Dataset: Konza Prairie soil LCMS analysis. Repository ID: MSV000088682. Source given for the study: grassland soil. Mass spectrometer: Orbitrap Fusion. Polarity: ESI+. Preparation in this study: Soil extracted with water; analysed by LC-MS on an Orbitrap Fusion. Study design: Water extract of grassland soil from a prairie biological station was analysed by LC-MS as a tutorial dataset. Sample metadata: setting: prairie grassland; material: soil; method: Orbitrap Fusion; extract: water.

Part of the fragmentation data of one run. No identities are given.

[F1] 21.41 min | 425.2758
>30%:
278.1308; 219.0547; 215.0720; 294.2195
5-30%:
312.2297; 183.0926; 211.0846; 69.9551; 306.8768; 235.1002; 263.0862; 125.8918; 116.1004; 185.0929; 324.1063; 213.1138; 321.9919; 208.9405; 287.0459
<5%:
338.0689; 321.0091; 217.1983; 272.9130; 244.9917; 308.2234; 246.9720; 393.0021; 274.9140

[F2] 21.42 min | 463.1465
>30%:
359.9460; 341.9901; 359.0117
5-30%:
340.9412; 149.0001; 326.0067; 223.1483; 361.1821; 225.0075; 430.1460; 343.0061; 324.8304; 280.0914
<5%:
343.8392; 368.4239; 149.8950; 226.0401; 217.1930; 285.1122; 147.9957; 383.0446; 214.1992; 354.1791; 230.1509; 363.3623; 91.9953; 304.1794; 371.0358

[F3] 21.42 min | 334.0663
>30%:
88.1033; 230.9989; 188.9376; 316.0132; 233.0488; 245.1583
5-30%:
173.8971; 181.0843; 298.2545; 150.9393; 141.0385; 127.0331; 156.8988; 275.0085; 119.0750; 302.2430; 197.1365; 146.0725; 172.1102; 117.9193; 74.0254; 106.9339; 190.8760; 204.1037; 228.0070; 220.1340; 149.9296; 176.9768

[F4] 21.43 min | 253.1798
>30%:
123.1310; 221.0755; 197.0775; 140.9578; 110.9715; 235.0948; 179.1670; 160.9702
5-30%:
95.0012; 109.0039; 125.0497; 171.0168; 72.8927; 109.9311; 80.9169; 151.0881; 147.0890; 135.0048; 136.9534; 193.0835; 176.9884; 136.0111; 152.9569; 239.0832; 188.8561; 99.0498; 163.1770; 133.1749

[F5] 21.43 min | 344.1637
>30%:
213.0576; 201.1149; 86.0756; 116.0695; 69.9493; 327.1365; 104.0614
5-30%:
100.0741; 88.1008; 199.0949; 237.0759; 133.0891; 183.1188; 254.1618; 128.1010; 181.2333; 344.1626; 280.9524; 273.0491; 312.2773; 89.0606; 229.2150; 140.9316; 226.2726; 99.1006; 227.9894; 72.0740; 151.9244

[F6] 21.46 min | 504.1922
>30%:
144.9152; 90.9265; 85.0121; 126.9680; 97.0145; 162.9357
5-30%:
72.8974; 271.0724; 275.7092; 339.9061; 352.4139; 195.1489; 312.8814; 244.9167; 174.1349; 272.0173; 355.0974; 182.0085; 75.0272; 355.9633
<5%:
95.9995; 259.0699; 443.2308; 318.9380; 387.1565; 262.0842; 330.6717; 441.1700

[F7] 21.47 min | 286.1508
>30%:
143.0408; 125.8940
5-30%:
144.0751; 251.2010; 115.0712; 56.9834; 167.1106; 209.0187; 112.1329; 83.0606; 110.9228; 70.0538; 199.0343; 58.9604; 113.9817; 180.8919; 240.1499; 80.9433
<5%:
233.0287; 224.1418; 181.9548; 253.9625; 87.9323; 202.1511; 164.8401; 194.1681; 108.8466; 197.9661

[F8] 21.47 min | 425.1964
>30%:
278.0988; 219.0963; 294.1292; 312.2820; 213.0250
5-30%:
215.0938; 307.0021; 183.0154; 70.0400; 262.9585; 234.9815; 407.1843; 245.1311; 338.0626; 211.0313; 322.2511; 116.0869; 278.9722; 339.9260; 163.8929
<5%:
167.0871; 257.2321; 95.0812; 204.8968; 294.7307; 207.1403; 263.7190; 251.1962

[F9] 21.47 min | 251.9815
>30%:
135.9597; 192.0539
5-30%:
179.9662; 206.0992; 197.8775; 220.1500; 104.1197; 138.0142; 235.0230; 234.0691; 208.1998; 86.9131; 178.0825; 164.0202; 128.8912; 153.0389; 148.0307; 123.0061; 172.9613; 188.1890; 125.0139; 170.8538; 189.9050; 138.9473; 81.9895; 241.9259; 136.9441; 237.9606

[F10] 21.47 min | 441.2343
>30%:
213.1159; 342.0532; 69.8904; 245.1211; 197.0007
5-30%:
169.1615; 185.0511; 441.2285; 215.0758; 180.8457; 310.0660; 116.0457; 71.9240; 200.9977; 327.1011; 173.0435; 336.1072; 364.3869; 247.0939; 326.2309; 184.0352; 324.0924; 199.0989; 268.9402; 308.2888; 110.0009; 113.8787; 227.1051

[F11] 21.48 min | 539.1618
>30%:
302.0235; 299.1906; 300.1361; 301.0867; 281.0609; 281.9940; 418.1034; 283.0049; 148.9854
5-30%:
346.9756; 167.0934; 283.9491; 330.1859; 150.9510; 421.4363; 409.3232; 333.7492; 345.9487; 425.0864; 291.0626; 179.0968; 224.9521; 221.0782; 475.4201; 208.8758; 279.1446; 293.0410; 132.9585

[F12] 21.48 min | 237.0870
>30%:
146.0479; 158.0385; 204.9575; 222.9909; 107.1290; 129.9306; 136.9551
5-30%:
132.0461; 149.0357; 157.0353; 190.9831; 219.1068; 175.0533; 177.0194; 109.0122; 172.9587; 122.8922; 94.1230; 69.0093; 158.9999; 93.0474; 135.0279; 56.9616; 201.1295; 166.9191; 83.0709; 133.1515; 163.1070

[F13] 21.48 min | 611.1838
>30%:
356.1283; 298.8533; 284.9836; 299.8912; 220.9907; 355.0572; 285.8071; 91.0139; 148.9642; 238.9442
5-30%:
281.9912; 345.0636; 345.8050; 244.1569; 240.1135; 252.1550; 358.7782; 276.9441; 382.2009; 368.1043; 281.1319; 401.9362; 413.4485; 193.1506; 374.1703; 226.0043; 222.0753; 252.9807

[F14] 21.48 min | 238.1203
>30%:
156.0217; 97.9868
5-30%:
113.9638; 138.1304; 118.1466; 146.9534; 131.0924; 178.0199; 191.8979; 206.0181; 96.0525; 149.9495
<5%:
97.1263; 152.0635; 196.0938; 158.9439; 223.8766; 69.9531; 174.0013; 106.0881; 100.9531; 164.0209; 83.9644; 127.8461; 68.9685; 86.9442; 111.9984; 79.0574

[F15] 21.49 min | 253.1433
>30%:
123.0010; 197.0515; 221.0669; 141.0462; 137.0387; 207.1270; 179.0233; 124.9386; 96.9524; 150.9184; 111.0789; 109.0726; 175.1188; 133.0071; 105.0069; 110.0210
5-30%:
80.8997; 239.0725; 192.9784; 91.0331; 147.0330; 98.9889; 161.0440; 138.9568; 136.1562; 153.1254; 195.2047; 82.9937

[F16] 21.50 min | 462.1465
>30%:
358.9251; 340.9896
5-30%:
148.9371; 166.9350; 224.9129; 324.9406; 72.9431; 342.9485
<5%:
223.0329; 361.8484; 358.0779; 359.9217; 429.0511; 372.8889; 105.0350; 366.1857; 363.1166; 284.6899; 360.7890; 226.8737; 158.9845; 256.7936; 146.9979; 238.9159; 145.0054; 299.0441; 195.9866; 271.8116

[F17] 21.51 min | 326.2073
>30%:
213.0426; 183.0191
5-30%:
116.0770; 211.1419; 87.9812; 294.3441
<5%:
83.0127; 201.8574; 188.8790; 74.0809; 175.1452; 110.0120; 291.2376; 94.9507; 100.1182; 128.1526; 245.9505; 221.0803; 179.0145; 165.1721; 92.8633; 255.1655; 84.9589; 238.0112; 309.0641; 224.1103; 98.0523; 308.0114

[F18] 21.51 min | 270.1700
>30%:
151.0618; 223.8193; 149.0439; 179.0487; 197.9818; 197.1391; 179.9152; 153.0059; 133.0127; 191.1548; 205.9667; 253.1824; 209.9761; 135.0103; 167.1403
5-30%:
242.0339; 237.9795; 138.8890; 177.1882; 163.0900; 123.1510; 154.0415; 234.1938; 106.9786; 193.9872; 189.1183; 195.9797; 174.9346

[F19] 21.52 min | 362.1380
>30%:
231.0400; 184.9760; 69.9718
5-30%:
86.0413; 87.9168; 201.0246; 104.0471; 185.9723; 132.0596; 126.8654; 181.0314; 318.2210; 182.9145; 202.8732; 213.0231; 167.0365; 211.9710; 316.3663; 247.1082; 143.0979; 291.0345
<5%:
263.0746; 114.8526; 166.0370; 279.9281; 149.0962; 231.7803; 127.9137

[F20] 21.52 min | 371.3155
>30%:
129.0209; 100.9958; 146.9718; 111.0566
5-30%:
268.2123; 70.9044; 143.0171; 278.8817; 56.9060; 291.1031; 197.1104; 171.0054; 129.9550; 263.0829; 196.0608; 207.9379; 154.9260; 294.1954; 231.1494; 226.2360; 326.3249; 291.8813; 211.0967; 339.1293; 255.3185; 318.2450; 176.7915; 309.1692

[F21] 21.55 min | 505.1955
>30%:
90.8959; 144.8554; 126.9460; 84.9250
5-30%:
224.1883; 162.9930; 145.9769; 127.9567; 311.1473; 426.9903; 368.8953; 281.1221; 382.0935; 229.1197; 85.9501; 234.8587; 201.8530; 331.8144; 112.0611; 137.9167; 303.1058; 487.9364; 288.9637; 299.1963; 272.1681; 221.2588; 115.8915; 441.9677

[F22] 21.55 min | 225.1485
>30%:
164.9845; 149.0031; 123.0397; 179.0124; 207.0995; 95.0508; 151.0536; 107.0839; 119.0441; 161.0278; 105.0190; 146.9771; 192.8415; 109.0417; 78.9285; 68.9131; 125.0835
5-30%:
132.9453; 137.1271; 189.1961; 174.0597; 73.0425; 80.9771; 135.0161; 66.9455; 163.1194; 207.9072; 84.9447

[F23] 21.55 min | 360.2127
>30%:
201.1064; 183.0157; 71.9012; 86.0615; 163.0408
5-30%:
131.9640; 180.9319; 116.0495; 156.0848; 209.0350; 196.9599; 102.1071; 215.0687; 105.0546; 229.1968; 87.9901; 210.9970; 231.0530; 199.1587; 153.0555; 343.1744; 247.2774; 185.1425; 134.9898; 74.0084
<5%:
168.0966; 296.2478; 138.0558

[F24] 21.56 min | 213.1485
>30%:
121.0626; 102.9049; 134.9935; 93.0092; 109.0694; 137.0823; 110.0461; 149.0034; 138.9626
5-30%:
159.0504; 123.0004; 166.8999; 106.9929; 195.0868; 116.9277; 95.0591; 97.0244; 125.0819; 68.9966; 81.0282; 177.1187; 72.8860; 198.9758; 105.0180; 82.9575; 79.0621; 111.0343; 196.0187

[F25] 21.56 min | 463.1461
>30%:
359.8873; 342.0858; 358.8230
5-30%:
341.0394; 90.9380; 72.9329; 166.8785; 148.9955; 167.9436; 326.0254; 324.1204; 267.2420; 342.9669
<5%:
254.9033; 381.2042; 356.7016; 74.0033; 225.9339; 420.0644; 410.3246; 252.2543; 344.9034; 158.9593; 224.0988; 334.0006; 243.9248; 352.2626; 361.4076

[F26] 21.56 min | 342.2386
>30%:
86.0820; 116.0262; 199.0524; 228.9936
5-30%:
70.0657; 102.9184; 238.9987; 126.9782; 183.0438; 298.1498; 222.0357; 194.1538; 144.9490; 255.0635; 277.8247; 140.0646; 227.0965; 87.9784; 307.1590; 201.1922; 233.1930; 169.1983; 174.9343; 74.0089; 159.0320
<5%:
120.0713; 159.9847; 229.8017

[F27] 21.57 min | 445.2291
>30%:
187.0721; 229.0724; 358.8104; 217.1193; 195.0212; 213.0174; 325.0655; 199.0414; 224.9921; 69.9216; 148.8826; 230.9714; 201.0961; 90.9868; 329.8756; 116.0350; 203.1160; 101.9334
5-30%:
171.0489; 169.0614; 243.1975; 341.0771; 385.1699; 361.3442; 222.9362; 272.7302; 277.8992; 259.2277

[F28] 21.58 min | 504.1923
>30%:
144.9128; 90.9530; 84.9161; 126.9983; 96.9513; 162.9601
5-30%:
60.9029; 98.9660
<5%:
229.1884; 271.0712; 213.1223; 198.0788; 215.0515; 141.1060; 210.9993; 166.0373; 205.0910; 337.0673; 243.7542; 202.8055; 333.3721; 187.0331; 115.0541; 155.9409; 100.8751; 228.2181; 116.0686; 285.0203

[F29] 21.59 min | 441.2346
>30%:
342.1200; 213.1693; 168.9901; 197.0844; 245.0751; 69.9049
5-30%:
185.0246; 344.2046; 214.9914; 326.2139; 115.8930; 227.0483; 86.0809; 310.1174; 309.2912; 248.9778; 211.0587; 70.9319; 181.0231; 365.4173; 196.0293; 229.0335; 302.8252; 184.1508; 198.0008; 380.9487; 171.0821; 338.2296

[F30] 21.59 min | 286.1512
>30%:
142.9823; 125.9179
5-30%:
144.0110; 87.9472; 167.0634; 182.1435; 233.1529; 121.1068; 111.9515; 86.8962; 83.0687; 251.3044; 180.9306; 205.1681; 139.0184; 98.0606; 215.0544; 99.0478; 224.1523; 94.9748; 162.9483; 239.9845
<5%:
140.9351; 258.1167; 209.9809; 152.0278; 191.0782; 80.9745

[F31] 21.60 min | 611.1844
>30%:
355.9807; 354.9833; 285.0920; 285.9772; 221.1116; 281.0692
5-30%:
238.9450; 221.9286; 298.9176; 91.0276; 373.2584; 225.9440; 452.8415; 357.6506; 281.8913; 296.2488; 167.0954; 401.9389; 439.0316; 388.8889; 269.8465; 346.0195; 149.0419; 339.0840; 149.9917; 203.0892; 359.1896; 237.2451

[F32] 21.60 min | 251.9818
>30%:
135.9832
5-30%:
198.0439; 179.9918; 208.1815; 157.0628; 238.0701; 175.0548; 205.7883; 117.0202; 220.0597; 190.0586; 162.0900; 223.8747; 103.0384; 106.9431; 223.2652; 164.0155; 147.9583; 191.9643; 148.9765; 154.9332
<5%:
216.0536; 174.0385; 166.2031; 123.9331; 188.2023; 146.9993; 209.9416

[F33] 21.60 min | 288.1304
>30%:
100.9833; 143.9542; 128.9916; 193.0097; 112.9747
5-30%:
122.9758; 116.0722; 88.0852; 256.1368; 106.9455; 161.0153; 188.0650; 153.9064; 217.0864; 147.1549; 175.0434; 118.9974; 134.9767; 223.9712; 109.0591; 95.0794; 184.1870; 207.1098; 169.0594; 73.9313; 84.9693; 150.9995; 124.9717

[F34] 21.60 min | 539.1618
>30%:
300.0941; 301.1196; 299.0591; 283.1368; 149.0089; 283.9985; 302.0392; 282.0734; 72.9169
5-30%:
281.0009; 358.8902; 417.9200; 222.9408; 115.9314; 362.9702; 361.0022; 371.9577; 241.2791; 330.0301; 224.1904; 342.9735; 415.9842; 417.1452; 151.9332; 187.1516; 373.0642; 180.8682; 262.0944

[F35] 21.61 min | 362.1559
>30%:
231.1632; 69.9311
5-30%:
103.9999; 184.9662; 201.1023; 85.9908; 203.1055; 212.0413; 88.0109; 132.0785; 181.0979; 166.0251; 182.9913; 113.9586
<5%:
213.0393; 55.8936; 280.0855; 100.1400; 232.8904; 215.1895; 97.0042; 127.1117; 195.0983; 125.0316; 267.1248; 241.0314; 247.9374; 228.9274

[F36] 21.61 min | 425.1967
>30%:
278.1136; 213.0511; 219.1577
5-30%:
294.1774; 70.0175; 215.0777; 312.2350; 263.1099; 306.8593; 185.1822; 252.9239; 264.0453; 321.1218; 231.2404; 209.0622; 304.0159; 186.1121; 98.0903; 210.9934; 201.9448
<5%:
380.9518; 292.0596; 141.9144; 366.0612; 149.0631; 116.0702; 286.8741; 367.1851

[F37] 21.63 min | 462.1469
>30%:
358.8733; 341.0321
5-30%:
148.9746; 90.9186; 166.8903; 224.9220; 325.0598; 72.9327
<5%:
356.0167; 295.1552; 298.9825; 223.0612; 281.0739; 341.9884; 277.0964; 285.0178; 342.9195; 206.9826; 364.1887; 226.9666; 257.8166; 126.9494; 253.9470; 161.9550; 363.3386; 221.0087; 400.2550; 311.9930

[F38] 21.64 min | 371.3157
>30%:
111.0414; 129.0515; 100.9605; 147.0071
5-30%:
268.1671; 285.1593; 70.9763; 283.9564; 290.1421; 237.2044; 232.8449; 129.9546; 97.0487; 207.9526; 190.9716; 196.1368; 72.9648; 116.0777; 72.0079; 158.9578; 341.2855; 144.9931; 55.0124; 235.0415; 278.0610; 225.0614; 221.1244; 171.9444

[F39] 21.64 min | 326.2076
>30%:
213.0642; 69.9000; 182.9909
5-30%:
116.0256; 86.0975; 87.9779; 121.0482; 128.0226; 189.1081; 282.0190; 229.0917
<5%:
140.1599; 197.0920; 308.1669; 256.0813; 161.9981; 223.0975; 236.0765; 196.0797; 233.0568; 294.2978; 160.9261; 146.9534; 245.0469; 148.0546; 198.8765; 273.0659; 71.9776

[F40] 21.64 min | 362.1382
>30%:
231.1053
5-30%:
184.9570; 69.9253; 201.0583; 104.0531; 86.0188; 88.0062; 202.9119; 131.9032; 100.0039; 180.9324
<5%:
298.1433; 73.9493; 185.9256; 215.0938; 142.9936; 344.2048; 128.1256; 187.2187; 217.2136; 152.9161; 166.9459; 228.9308; 214.0959; 183.1079; 316.2077; 115.9422; 199.0116

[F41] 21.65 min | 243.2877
>30%:
243.2862
5-30%:
143.0443; 142.1379; 187.2391; 185.1414; 186.2358
<5%:
184.1507; 100.0627; 137.0581; 148.9846; 95.1226; 135.1276; 131.1440; 139.0925; 119.0597; 138.0193; 66.8851; 111.0608; 80.9864; 56.9444; 123.0696; 121.0827; 226.1003; 146.9178; 105.0686; 188.8643; 106.9672; 164.9165

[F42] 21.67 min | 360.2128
>30%:
201.0386; 183.0267; 71.9281
5-30%:
132.0500; 163.0763; 156.1142; 181.0349; 102.0421; 229.1025; 104.8938; 84.0501; 231.0742; 115.9550
<5%:
70.0233; 242.1015; 137.9733; 87.9468; 217.1822; 328.0974; 215.1246; 100.0027; 247.1308; 300.8948; 185.1347; 281.8071; 211.0914; 209.0870; 236.8760

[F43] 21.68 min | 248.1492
>30%:
123.0611; 58.9254; 96.9818; 113.0439; 120.9468; 110.9909; 74.0728; 99.1065; 56.9700; 216.0267; 84.9923; 114.0578; 68.9432
5-30%:
148.9824; 94.8984; 166.9880; 101.0774; 106.9091; 104.9988; 72.9864; 187.9683; 229.9524; 109.0194; 195.2217; 231.1066; 201.9164; 233.9681; 141.1312

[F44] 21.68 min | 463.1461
>30%:
360.1029; 341.9572; 358.9433
5-30%:
341.0477; 90.9964; 326.0396; 166.9297; 148.9434; 226.0778; 150.0780; 72.9755; 430.1733; 367.2267; 92.0039; 73.9337; 363.2459; 298.9673; 271.0775; 284.8880; 168.0021; 361.9501
<5%:
365.8358; 343.1975; 324.9982; 310.3585; 308.0277; 164.1717; 157.0497

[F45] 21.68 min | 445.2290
>30%:
358.9383; 217.0925; 229.0995; 201.1367; 231.0667; 69.9479; 325.0048; 187.0882; 199.0697; 227.1221; 115.8960; 86.0314; 157.0793
5-30%:
195.9846; 297.3310; 71.9763; 195.0250; 141.9724; 185.0040; 149.1196; 197.0494; 129.1239; 224.9445; 301.8948; 102.0164; 380.8793; 343.1635; 298.0784

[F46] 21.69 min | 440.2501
>30%:
308.2040; 266.1323; 406.2765; 325.1393; 85.9420; 229.1774; 213.0060
5-30%:
307.0909; 220.2694; 195.0253; 70.0129; 116.1443; 291.0976; 249.1260; 279.0512; 341.0110; 185.0855; 183.2034; 212.1493; 363.2244; 247.9642; 223.9479; 184.0723; 393.3175; 196.0999; 405.4130; 281.1482; 359.0620

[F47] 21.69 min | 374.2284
>30%:
215.0601; 85.9096; 197.1126
5-30%:
129.0558; 199.2251; 132.0206; 83.9677; 227.1461; 245.3113; 170.0729; 101.9981; 242.2451; 292.8970; 209.0143; 261.0750; 203.2076; 148.1447; 86.9163
<5%:
88.0497; 115.9887; 127.0034; 217.1648; 231.0490; 139.1718; 268.0298; 296.0126; 274.2690; 265.9541

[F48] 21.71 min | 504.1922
>30%:
144.8535; 90.9719; 84.8876; 97.0371; 127.0864; 163.0256
5-30%:
316.1130; 244.2338; 278.0605; 312.1878; 256.1564; 228.9650; 117.0209; 433.0083; 285.9803; 242.9721; 115.0471; 108.1188; 134.9003; 113.9337; 184.1849; 335.2897; 239.8941; 367.3965
<5%:
351.9556; 237.9699; 198.9530; 234.9947

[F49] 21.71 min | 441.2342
>30%:
213.0631; 245.0811; 342.1975; 69.9974; 169.0747
5-30%:
197.0342; 85.9853; 309.1606; 307.9414; 326.1526; 344.0280; 185.0060; 221.1503; 201.0772; 266.1919; 214.1393; 276.0989; 195.0256; 328.1350; 71.9406; 227.0389; 267.1341; 421.2422; 292.8814; 171.0865; 209.1031; 313.0520; 324.1981

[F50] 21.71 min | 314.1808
>30%:
103.0347; 88.9084; 86.9967
5-30%:
90.9464; 130.9802; 132.9884; 91.9522; 150.0052; 148.9757; 100.0985; 174.9688; 251.0740; 58.9367; 147.1524
<5%:
82.8829; 163.1632; 151.9617; 296.1769; 177.0246; 171.0970; 191.0114; 210.8363; 208.9768; 164.1529; 102.1421; 164.9293; 300.2091; 193.0054

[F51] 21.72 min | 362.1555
>30%:
231.0121; 185.0870
5-30%:
69.9251; 104.0004; 85.9825; 201.1232; 203.0007; 180.9726; 247.1036; 131.9876; 182.8481
<5%:
140.9801; 87.9573; 142.9033; 229.0275; 186.9238; 215.1114; 221.1155; 100.1072; 326.0839; 196.9535; 159.0245; 109.0264; 156.1123; 226.1756; 213.0953; 86.9545; 151.0913
